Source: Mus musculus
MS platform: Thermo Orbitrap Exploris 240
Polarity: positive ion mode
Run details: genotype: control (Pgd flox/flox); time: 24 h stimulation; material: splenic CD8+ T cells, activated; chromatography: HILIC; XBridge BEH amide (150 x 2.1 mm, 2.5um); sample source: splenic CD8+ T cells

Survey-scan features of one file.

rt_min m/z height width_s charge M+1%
10.04 477.102 5.9e4 18 - -
10.08 165.054 5.8e5 17 - -
10.08 228.018 5.1e4 19 - -
10.08 413.083 4.9e4 21 - -
10.13 204.063 8.5e4 15 - -
10.17 126.022 4.8e5 4 - -
10.17 181.029 1.6e5 6 - -
10.17 354.077 1.6e5 10 1 10
10.17 200.997 1.4e5 59 - -
10.17 148.004 1.2e5 4 - -
10.17 323.077 4.5e4 42 - -
10.20 219.026 8.3e4 20 - -
10.20 206.992 7.4e4 52 - -
10.20 299.028 6.5e4 7 - -
10.22 181.033 4.4e5 17 - -
10.22 245.124 1.4e5 10 1 6
10.22 226.045 5.9e4 14 - -
10.22 208.990 4.4e4 55 - -
10.22 321.010 4.4e4 9 - -
10.25 169.986 2.9e5 7 - -
10.25 136.076 2.9e5 41 - -
10.25 204.995 1.9e5 42 - -
10.25 157.017 7.4e4 16 - -
10.25 158.996 5.9e4 41 - -
10.25 130.097 5.8e4 13 - -
10.25 279.038 4.2e4 27 - -
10.27 140.002 5.5e5 13 - -
10.27 148.004 5.3e5 7 - -
10.27 316.982 6.7e4 17 - -
10.27 124.024 6.6e4 36 - -
10.27 185.959 5.0e4 17 - -
10.30 297.202 6.3e5 87 1 11
10.30 165.054 5.8e5 20 - -
10.30 200.023 2.4e5 17 - -
10.30 341.228 1.6e5 79 - -
10.30 350.049 1.1e5 10 - -
10.30 206.057 9.1e4 10 - -
10.30 267.968 7.0e4 14 - -
10.30 269.966 6.2e4 15 - -
10.32 253.176 4.0e5 16 1 8
10.32 181.029 2.2e5 12 1 5
10.32 475.064 1.0e5 12 - -
10.32 328.067 7.1e4 13 - -
10.32 237.944 6.7e4 45 - -
10.32 184.045 6.6e4 17 - -
10.32 383.116 6.4e4 9 - -
10.32 353.053 4.2e4 10 - -
10.32 497.045 3.9e4 9 - -
10.32 198.043 3.8e4 17 - -
10.34 184.075 2.2e5 11 - -
10.34 175.985 5.3e4 11 - -
10.34 242.128 4.5e4 11 - -
10.34 142.035 4.2e4 12 - -
10.36 158.012 8.0e4 10 - -
10.36 453.082 5.8e4 11 - -
10.36 441.997 5.5e4 15 - -
10.36 456.086 3.8e4 12 - -
10.36 357.088 3.7e4 9 - -
10.38 393.159 2.4e5 10 1 19
10.38 687.215 5.3e4 9 1 35
10.38 578.096 3.9e4 10 - -
10.40 817.042 4.6e4 11 1 28
10.42 420.015 1.6e5 13 1 7
10.42 444.126 1.3e5 11 1 19
10.42 295.000 7.6e4 15 - -
10.42 471.531 3.9e4 8 - -
10.44 146.980 4.9e5 9 1 3
10.44 201.984 1.9e5 11 - -
10.44 121.966 1.7e5 10 - -
10.44 162.009 1.3e5 22 - -
10.44 795.059 1.2e5 10 1 22
10.44 545.030 1.1e5 11 1 13
10.44 138.055 9.0e4 17 - -
10.44 186.008 7.2e4 8 - -
10.44 123.964 6.8e4 11 - -
10.44 596.546 6.6e4 8 2 40
10.44 534.039 6.4e4 9 - -
10.44 670.045 5.8e4 8 1 29
10.44 607.537 4.2e4 9 - -
10.46 523.048 4.5e5 17 1 10
10.46 211.069 7.1e4 4 - -
10.46 163.978 6.6e4 21 - -
10.46 201.073 5.7e4 5 - -
10.46 659.053 5.3e4 9 1 52
10.46 449.337 4.6e4 23 - -
10.46 460.541 4.1e4 9 - -
10.48 141.066 7.2e5 8 1 5
10.48 197.053 6.5e5 5 - -
10.48 585.555 1.5e5 13 - -
10.48 213.027 1.0e5 5 - -
10.48 189.087 9.1e4 6 - -
10.48 123.055 8.9e4 7 - -
10.48 410.120 4.4e4 11 - -
10.50 175.071 7.7e5 5 1 5
10.50 158.045 2.6e5 5 - -
10.50 294.155 8.3e4 7 - -
10.50 710.570 7.2e4 11 - -
10.50 199.025 7.0e4 4 - -
10.50 375.065 6.2e4 6 - -
10.50 194.048 5.9e4 8 - -
